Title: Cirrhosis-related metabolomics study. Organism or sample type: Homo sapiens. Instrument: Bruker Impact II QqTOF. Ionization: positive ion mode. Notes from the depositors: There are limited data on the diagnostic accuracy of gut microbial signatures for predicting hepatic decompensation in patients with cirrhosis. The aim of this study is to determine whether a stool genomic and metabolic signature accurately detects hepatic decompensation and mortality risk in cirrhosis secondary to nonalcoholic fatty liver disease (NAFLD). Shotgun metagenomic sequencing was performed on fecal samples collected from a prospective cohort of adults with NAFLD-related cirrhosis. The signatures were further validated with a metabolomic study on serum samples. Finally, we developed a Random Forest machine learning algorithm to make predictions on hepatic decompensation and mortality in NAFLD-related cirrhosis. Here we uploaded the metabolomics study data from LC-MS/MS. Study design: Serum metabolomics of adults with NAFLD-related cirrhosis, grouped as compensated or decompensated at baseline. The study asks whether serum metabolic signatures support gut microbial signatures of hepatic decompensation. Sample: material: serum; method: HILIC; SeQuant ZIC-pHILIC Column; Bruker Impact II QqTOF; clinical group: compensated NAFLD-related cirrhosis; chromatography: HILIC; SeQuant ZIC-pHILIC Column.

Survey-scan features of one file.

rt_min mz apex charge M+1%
1.22 492.325 4.0e4 1 32
1.22 475.299 1.2e4 1 37
1.31 330.210 3.3e3 - -
1.31 344.226 3.0e3 - -
1.38 271.206 3.0e3 1 29
1.38 288.232 2.9e3 1 33
1.47 298.274 3.2e3 1 34
1.51 235.075 1.3e4 - -
1.51 218.049 6.4e3 1 11
1.51 452.117 4.6e3 - -
1.59 440.117 6.1e3 1 21
1.59 645.158 3.0e3 - -
1.74 223.075 5.8e4 1 10
1.74 428.116 2.3e4 1 17
1.74 633.157 1.2e4 1 36
1.74 838.198 1.0e4 1 43
1.74 411.089 4.6e3 - -
1.79 206.049 4.4e4 1 10
1.84 680.481 6.3e4 1 49
1.84 663.455 2.2e4 1 49
1.89 393.286 2.6e4 1 25
1.89 529.383 1.8e4 2 56
1.89 609.436 1.6e4 2 66
1.89 507.370 1.4e4 2 58
1.89 536.389 1.4e4 2 59
1.89 587.424 1.4e4 2 60
1.89 638.456 1.1e4 2 69
1.89 565.412 1.1e4 2 66
1.89 514.377 1.0e4 2 51
1.89 485.356 1.0e4 2 55
1.89 667.475 7.9e3 2 72
1.89 543.397 7.6e3 2 55
1.89 376.259 7.0e3 - -
1.89 492.364 6.5e3 - -
1.89 645.462 6.3e3 2 63
1.89 463.344 6.2e3 - -
1.89 317.269 4.9e3 - -
1.89 550.395 4.9e3 - -
1.89 594.932 4.3e3 - -
1.89 612.520 4.1e3 - -
1.89 696.494 4.0e3 2 93
1.89 747.527 3.9e3 2 64
1.89 614.534 3.5e3 - -
1.89 434.321 3.3e3 - -
1.89 623.948 3.3e3 - -
1.89 572.915 3.1e3 - -
1.89 595.495 3.1e3 - -
1.89 769.539 2.9e3 - -
1.89 732.510 2.7e3 - -
1.93 548.381 2.7e4 1 36
1.93 520.349 2.5e4 1 30
1.93 602.429 2.2e4 2 62
1.93 646.456 2.1e4 2 54
1.93 573.409 2.1e4 2 57
1.93 631.450 1.9e4 2 67
1.93 580.416 1.9e4 2 64
1.93 551.396 1.9e4 2 58
1.93 558.403 1.8e4 2 62
1.93 624.443 1.8e4 2 66
1.93 617.436 1.8e4 2 56
1.93 544.387 1.8e4 2 43
1.93 675.476 1.7e4 2 60
1.93 653.462 1.7e4 2 65
1.93 595.422 1.7e4 2 63
1.93 660.470 1.5e4 2 60
1.93 704.497 1.5e4 2 66
1.93 566.402 1.4e4 2 60
1.93 500.361 1.4e4 2 51
1.93 522.375 1.3e4 2 57
1.93 639.450 1.3e4 2 66
1.93 697.489 1.3e4 2 81
1.93 616.444 1.2e4 2 57
1.93 726.509 1.1e4 2 79
1.93 493.354 1.0e4 2 59
1.93 478.349 1.0e4 2 55
1.93 471.341 9.8e3 2 48
1.93 682.985 9.5e3 - -
1.93 689.489 9.4e3 2 68
1.93 711.503 8.6e3 2 72
1.93 733.517 8.5e3 2 62
1.93 755.531 7.9e3 2 76
1.93 770.536 7.6e3 2 74
1.93 456.336 7.6e3 2 50
1.93 449.328 6.9e3 2 44
1.93 894.628 5.7e3 1 52
1.93 534.369 5.7e3 1 48
1.93 740.524 5.6e3 2 66
1.93 674.479 5.1e3 - -
1.93 442.323 5.1e3 - -
1.93 281.248 4.9e3 - -
1.93 338.342 4.7e3 - -
1.93 908.639 4.3e3 - -
1.93 820.575 4.2e3 - -
1.93 763.036 4.2e3 - -
1.93 864.607 4.1e3 - -
1.93 952.671 3.5e3 - -
1.93 573.074 3.3e3 - -
1.93 652.459 3.2e3 - -
1.93 279.233 3.1e3 - -
1.93 725.511 3.0e3 - -
1.93 844.044 2.9e3 - -
1.98 588.417 1.8e4 2 43
1.98 632.446 1.7e4 - -
1.98 690.484 1.6e4 2 53
1.98 661.463 1.3e4 - -
1.98 748.523 1.3e4 2 60
1.98 720.503 1.3e4 1 34
1.98 530.379 1.3e4 - -
1.98 719.501 1.3e4 2 61
1.98 559.396 1.2e4 2 43
1.98 515.367 1.2e4 2 43
1.98 537.382 1.1e4 2 62
1.98 603.423 1.1e4 2 43
1.98 712.497 1.1e4 2 69
1.98 610.429 1.1e4 2 62
1.98 778.540 1.1e4 - -
1.98 792.554 1.1e4 1 48
1.98 668.970 1.0e4 1 29
1.98 705.489 1.0e4 2 49
1.98 581.410 9.6e3 2 57
1.98 683.477 9.5e3 2 71
1.98 836.582 9.4e3 - -
1.98 486.349 9.4e3 2 42
1.98 741.516 9.4e3 2 73
1.98 508.361 9.1e3 2 46
1.98 822.570 8.1e3 1 41
1.98 806.571 8.0e3 - -
1.98 777.541 7.3e3 2 63
1.98 552.389 7.3e3 - -
1.98 785.542 6.2e3 2 64
1.98 506.333 6.2e3 - -
1.98 464.333 6.0e3 2 57
1.98 735.010 5.6e3 - -
1.98 880.615 5.6e3 - -
1.98 821.570 5.5e3 2 64
1.98 435.311 4.6e3 - -
1.98 924.636 4.6e3 1 48
1.98 784.548 4.5e3 - -
1.98 938.654 4.5e3 1 50
1.98 791.553 4.0e3 - -
1.98 598.089 3.7e3 3 75
1.98 568.401 3.6e3 3 78
1.98 583.079 3.5e3 3 109
1.98 563.731 3.3e3 - -
1.98 829.074 3.1e3 2 133
1.98 651.456 2.9e3 3 102
1.98 813.569 2.9e3 - -
1.98 549.056 2.9e3 - -
1.98 607.428 2.8e3 3 111
1.98 553.726 2.7e3 3 92
1.98 808.058 2.7e3 - -
1.98 559.061 2.7e3 - -
2.03 618.438 1.4e4 1 25
2.03 662.465 1.4e4 1 38
2.03 734.515 1.3e4 - -
2.03 516.371 1.2e4 - -
2.03 706.491 1.2e4 1 44
2.03 764.531 1.1e4 1 48
2.03 492.318 1.0e4 - -
2.03 763.528 8.8e3 2 69
2.03 808.559 8.2e3 1 44
2.03 727.504 7.4e3 2 64
2.03 749.515 7.0e3 2 50
2.03 756.523 6.9e3 2 60
2.03 479.340 6.6e3 2 43
2.03 501.353 6.6e3 2 54
2.03 428.317 6.2e3 - -
2.03 632.945 5.9e3 - -
2.03 464.286 5.6e3 - -
2.03 457.326 5.4e3 2 47
2.03 478.303 4.9e3 - -
2.03 799.555 4.9e3 2 81
2.03 567.395 4.8e3 2 56
2.03 814.563 4.6e3 2 79
2.03 530.875 4.4e3 - -
2.03 910.623 4.2e3 - -
2.03 793.051 4.1e3 2 126
2.03 617.101 3.9e3 - -
2.03 578.405 3.8e3 3 76
2.03 896.613 3.7e3 1 69
2.03 612.428 3.5e3 3 79
2.03 721.002 3.3e3 2 131
2.03 968.667 3.3e3 - -
2.03 641.781 3.3e3 - -
2.03 835.583 3.2e3 2 67
2.03 779.037 3.2e3 - -
2.03 637.444 3.2e3 - -
2.03 909.627 3.1e3 - -
2.03 573.735 3.0e3 - -
2.03 665.798 3.0e3 3 88
2.03 631.777 3.0e3 3 96
2.03 618.930 2.9e3 - -
2.03 646.785 2.9e3 - -
2.03 954.655 2.9e3 - -
2.03 602.760 2.8e3 3 105
2.03 587.749 2.8e3 - -
2.03 699.490 2.8e3 3 114
2.08 560.399 1.5e4 1 25
2.08 604.426 1.4e4 1 30
2.08 648.451 1.4e4 1 38
2.08 692.479 1.1e4 1 41
2.08 750.518 1.0e4 1 52
2.08 472.345 8.2e3 - -
2.08 852.586 5.7e3 1 57
2.08 866.599 5.7e3 1 49
2.08 523.366 5.4e3 2 56
2.08 799.560 5.2e3 2 76
2.08 370.281 5.0e3 - -
2.08 494.346 4.5e3 - -
2.08 450.319 4.3e3 - -
2.08 538.378 4.0e3 - -
2.08 656.455 3.9e3 1 66
2.08 851.583 3.9e3 - -
2.08 622.435 3.9e3 - -
2.08 843.584 3.5e3 2 79
2.08 882.604 3.4e3 1 63
2.08 879.610 3.2e3 - -
2.08 627.105 3.0e3 3 109
2.08 671.132 3.0e3 3 109
2.08 709.826 2.8e3 - -
2.08 858.594 2.6e3 2 85
2.13 546.385 1.6e4 1 25
2.13 502.358 1.5e4 1 30
2.13 458.332 1.5e4 1 27
2.13 590.411 1.4e4 1 35
2.13 634.437 1.1e4 1 41
2.13 414.306 1.0e4 - -
2.13 678.465 9.7e3 1 40
2.13 736.506 9.2e3 1 51
2.13 585.271 8.8e3 1 33
2.13 722.491 6.8e3 1 47
2.13 806.560 6.4e3 - -
2.13 807.555 6.3e3 - -
2.13 838.576 5.9e3 1 48
2.13 309.228 5.6e3 - -
2.13 824.565 4.6e3 1 48
2.13 700.486 3.9e3 - -
2.13 714.495 3.9e3 - -
2.13 740.520 3.7e3 - -
2.13 443.310 3.6e3 - -
2.13 772.533 3.6e3 - -
2.13 695.484 3.5e3 - -
2.13 768.533 3.3e3 - -
2.13 797.552 3.2e3 1 71
2.13 642.447 3.1e3 - -
2.13 465.322 3.0e3 - -
2.13 450.270 2.9e3 - -
2.13 421.297 2.9e3 - -
2.13 873.600 2.6e3 - -
2.13 436.255 2.6e3 - -
2.13 680.808 2.6e3 3 74
2.18 488.343 2.0e4 1 25
2.18 532.369 1.5e4 1 29
2.18 576.396 1.2e4 1 35
2.18 620.422 9.4e3 1 37
2.18 303.217 7.6e3 - -
2.18 664.451 6.7e3 - -
2.18 462.307 4.9e3 - -
2.18 766.522 4.9e3 1 64
2.18 547.350 4.8e3 - -
2.18 708.477 4.6e3 1 63
2.18 285.206 4.4e3 - -
2.18 865.601 3.8e3 - -
2.18 564.380 3.8e3 - -
2.18 744.517 3.7e3 - -
2.18 724.502 3.7e3 1 62
2.18 487.335 3.6e3 - -
2.18 781.537 3.6e3 - -
2.18 715.493 3.5e3 - -
2.18 810.557 3.4e3 - -
2.18 758.527 3.3e3 - -
2.18 753.522 3.3e3 - -
2.18 782.540 3.3e3 1 77
2.18 445.282 3.2e3 - -
2.18 787.546 3.1e3 - -
2.18 923.640 3.1e3 - -
2.18 817.566 2.9e3 - -
2.18 802.556 2.9e3 - -
2.18 796.545 2.7e3 - -
2.23 444.317 2.0e4 1 24
2.23 400.291 1.8e4 1 23
2.23 251.185 1.2e4 - -
2.23 356.265 1.0e4 - -
2.23 289.202 9.4e3 - -
2.23 295.212 6.0e3 - -
2.23 271.190 5.8e3 - -
2.23 339.239 5.4e3 - -
2.23 650.436 3.7e3 - -
2.23 828.578 3.5e3 - -
2.23 508.313 3.3e3 - -
2.23 788.548 3.2e3 - -
2.23 739.513 3.0e3 1 64
2.23 754.523 3.0e3 - -
2.23 686.478 2.9e3 - -
2.23 812.562 2.9e3 - -
2.23 846.590 2.8e3 - -
2.23 536.347 2.6e3 - -
2.28 275.185 3.3e5 1 15
2.28 257.175 1.4e5 1 14
2.28 386.275 2.2e4 1 18
2.28 430.301 2.0e4 1 23
2.28 292.212 1.9e4 1 20
2.28 342.249 1.7e4 1 19
2.28 474.328 1.5e4 1 27
2.28 518.354 1.0e4 1 26
2.28 562.380 7.4e3 - -
2.28 434.275 4.7e3 - -
2.28 606.409 4.7e3 - -
2.28 480.282 3.4e3 - -
2.28 752.514 3.3e3 - -
2.28 239.164 2.9e3 - -
2.28 803.559 2.7e3 - -
2.33 261.170 3.1e4 1 15
2.33 281.196 1.5e4 - -
2.33 243.159 1.4e4 1 15
2.33 237.170 1.2e4 - -
2.33 325.222 1.0e4 - -
2.33 422.101 6.6e3 - -
2.33 504.339 5.0e3 - -
2.33 486.329 5.0e3 - -
2.33 442.304 3.6e3 - -
2.33 298.223 3.4e3 - -
2.33 221.153 2.9e3 - -
2.38 171.102 1.5e4 - -
2.38 416.286 1.2e4 - -
2.38 189.113 1.1e4 - -
2.38 460.312 8.2e3 - -
2.38 125.097 7.5e3 - -
2.38 530.356 5.5e3 - -
2.38 574.384 5.2e3 - -
2.38 273.170 3.7e3 - -
2.38 730.510 3.4e3 - -
2.38 701.489 2.9e3 - -
2.38 398.276 2.8e3 - -
2.43 247.154 2.0e5 1 14
2.43 229.143 1.8e5 1 15
2.43 267.181 2.2e4 1 16
2.43 264.181 1.7e4 - -
2.43 328.233 1.6e4 1 28
2.43 372.259 1.6e4 1 23
2.43 311.207 9.4e3 - -
2.43 193.144 8.9e3 - -
2.43 560.367 6.3e3 - -
2.43 284.207 6.0e3 - -
2.43 173.118 3.4e3 - -
2.43 384.261 3.3e3 - -
2.43 759.529 3.2e3 - -
2.43 745.522 3.1e3 - -
2.48 223.154 1.7e4 - -
2.48 516.340 6.1e3 1 37
2.48 604.392 5.4e3 - -
2.48 428.287 4.5e3 - -
2.48 197.118 4.2e3 - -
2.48 227.128 4.2e3 - -
2.48 648.422 3.9e3 - -
2.48 692.444 3.3e3 - -
2.48 745.515 2.8e3 - -
2.52 233.139 5.5e4 1 14
2.52 215.128 3.4e4 1 14
2.52 461.275 1.6e4 - -
2.52 597.366 1.1e4 1 42
2.52 443.265 9.4e3 - -
2.52 358.243 8.1e3 - -
2.52 502.324 7.3e3 - -
2.52 458.297 6.5e3 1 25
2.52 414.270 6.3e3 - -
2.52 297.191 6.1e3 - -
2.52 250.165 5.9e3 - -
2.52 148.076 5.9e3 - -
2.52 546.349 5.4e3 - -
2.52 402.270 4.8e3 - -
2.52 315.218 4.7e3 - -
2.52 904.593 4.7e3 1 53
2.52 370.244 4.5e3 - -
2.52 155.107 3.1e3 - -
2.52 446.297 3.1e3 - -
2.52 172.134 3.0e3 - -
2.52 634.402 3.0e3 - -
2.52 608.387 2.7e3 - -
2.52 774.540 2.6e3 - -
2.57 336.063 1.5e4 1 18
2.57 314.218 8.2e3 - -
2.57 447.261 5.5e3 - -
2.57 245.138 5.2e3 - -
2.57 129.055 4.4e3 - -
2.57 564.362 4.1e3 - -
2.57 147.067 3.7e3 - -
2.57 230.085 3.6e3 - -
2.57 532.334 3.4e3 - -
2.63 253.165 1.8e4 - -
2.63 146.064 1.6e4 - -
2.63 433.243 7.4e3 1 26
2.63 400.255 5.7e3 - -
2.63 432.280 5.2e3 - -
2.63 476.307 5.0e3 - -
2.63 356.228 4.9e3 - -
2.63 488.308 3.8e3 1 47
2.63 270.192 3.7e3 - -
2.63 157.087 3.2e3 - -
2.63 429.250 3.0e3 - -
